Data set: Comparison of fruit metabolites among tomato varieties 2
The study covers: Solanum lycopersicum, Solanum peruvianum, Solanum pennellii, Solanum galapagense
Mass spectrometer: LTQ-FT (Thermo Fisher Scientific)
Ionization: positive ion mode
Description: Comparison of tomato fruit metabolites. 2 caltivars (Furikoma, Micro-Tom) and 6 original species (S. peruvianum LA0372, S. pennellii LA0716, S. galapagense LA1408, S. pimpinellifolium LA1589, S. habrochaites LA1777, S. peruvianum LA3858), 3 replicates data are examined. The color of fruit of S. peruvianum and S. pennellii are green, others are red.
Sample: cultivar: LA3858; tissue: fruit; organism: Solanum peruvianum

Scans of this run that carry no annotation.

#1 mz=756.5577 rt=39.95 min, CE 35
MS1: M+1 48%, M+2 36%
738.030|21% 734.360|11% 699.759|8% 697.224|10% 696.222|15% 642.554|5% 623.502|6% 615.677|41% 583.957|8% 573.446|12% 541.498|7% 530.502|12% 518.389|35% 502.426|12% 500.337|100% 496.281|53% 494.454|43% 478.544|52% 476.332|33% 472.204|9% 468.020|8% 285.296|17%

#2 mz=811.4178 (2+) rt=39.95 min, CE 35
1222.516|9% 1166.557|6% 1165.532|20% 1164.533|10% 1066.387|8% 1065.489|5% 995.443|5% 793.655|11% 789.004|6% 788.327|18% 737.468|36% 736.787|100% 723.499|7% 722.815|11% 680.998|15% 680.264|53% 666.298|20%

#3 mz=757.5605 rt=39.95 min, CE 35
739.646|22% 737.617|17% 714.250|9% 659.432|18% 601.588|32% 574.574|11% 520.624|7% 519.335|20% 518.536|15% 502.984|20% 501.290|27% 500.500|58% 497.457|29% 496.410|100% 478.506|26% 476.424|12% 468.293|9% 444.435|15% 332.951|22% 251.124|17%

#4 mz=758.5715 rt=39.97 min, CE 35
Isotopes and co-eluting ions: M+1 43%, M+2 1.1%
676.960|10% 659.884|4% 630.745|9% 617.352|8% 575.301|26% 573.543|25% 553.316|49% 520.315|14% 510.189|9% 502.339|38% 496.377|100% 478.540|32% 477.412|33% 419.191|30%

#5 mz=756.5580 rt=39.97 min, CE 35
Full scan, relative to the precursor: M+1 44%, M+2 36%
738.119|27% 712.192|20% 693.177|15% 670.901|8% 667.412|25% 615.561|22% 601.822|34% 599.505|32% 573.457|36% 558.611|50% 536.740|7% 519.799|10% 518.130|50% 501.851|41% 500.315|100% 496.577|65% 495.444|13% 494.532|19% 478.263|48% 476.232|12% 402.242|18% 341.165|17% 303.139|10%

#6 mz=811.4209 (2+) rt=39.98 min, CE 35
1222.565|13% 1166.588|6% 1165.523|21% 1164.506|8% 1066.521|9% 995.475|6% 794.565|5% 793.656|10% 788.537|24% 738.050|7% 737.413|32% 736.808|100% 728.048|7% 722.960|19% 681.057|17% 680.289|57% 666.355|19%

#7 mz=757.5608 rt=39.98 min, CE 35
741.192|17% 737.813|5% 711.630|8% 693.136|24% 657.157|10% 643.694|8% 616.782|6% 595.460|16% 503.227|9% 501.802|18% 500.933|6% 500.245|100% 497.186|84% 495.431|9% 494.598|38% 479.202|83% 478.040|10% 476.549|5% 443.317|8% 367.180|37% 327.403|17% 319.333|12% 316.329|10% 269.736|11% 251.122|17%

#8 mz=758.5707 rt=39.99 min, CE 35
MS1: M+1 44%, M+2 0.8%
617.749|9% 575.462|43% 574.263|5% 573.456|22% 503.212|20% 502.344|100% 501.393|35% 496.479|92% 478.502|46% 461.347|29% 419.195|5%

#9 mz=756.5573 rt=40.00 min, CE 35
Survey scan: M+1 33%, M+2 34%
721.387|7% 695.073|24% 681.437|6% 615.418|6% 573.322|10% 558.831|5% 556.882|12% 520.157|10% 518.669|5% 500.360|82% 496.382|100% 494.461|8% 493.233|6% 478.436|71% 456.315|8%

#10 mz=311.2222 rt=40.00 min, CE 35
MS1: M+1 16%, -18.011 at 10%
293.228|100% 283.023|8% 247.037|5%

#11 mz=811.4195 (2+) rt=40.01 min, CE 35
1222.578|6% 1166.509|6% 1165.477|16% 1164.403|6% 1066.453|6% 793.682|9% 789.122|5% 788.364|15% 737.023|100% 736.302|12% 728.186|6% 722.981|17% 680.592|33% 679.988|20% 666.176|12%

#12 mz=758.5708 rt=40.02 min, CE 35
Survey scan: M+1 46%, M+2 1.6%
740.656|6% 617.027|5% 609.059|21% 575.930|7% 573.478|26% 502.331|100% 500.654|12% 496.339|96% 478.561|5%
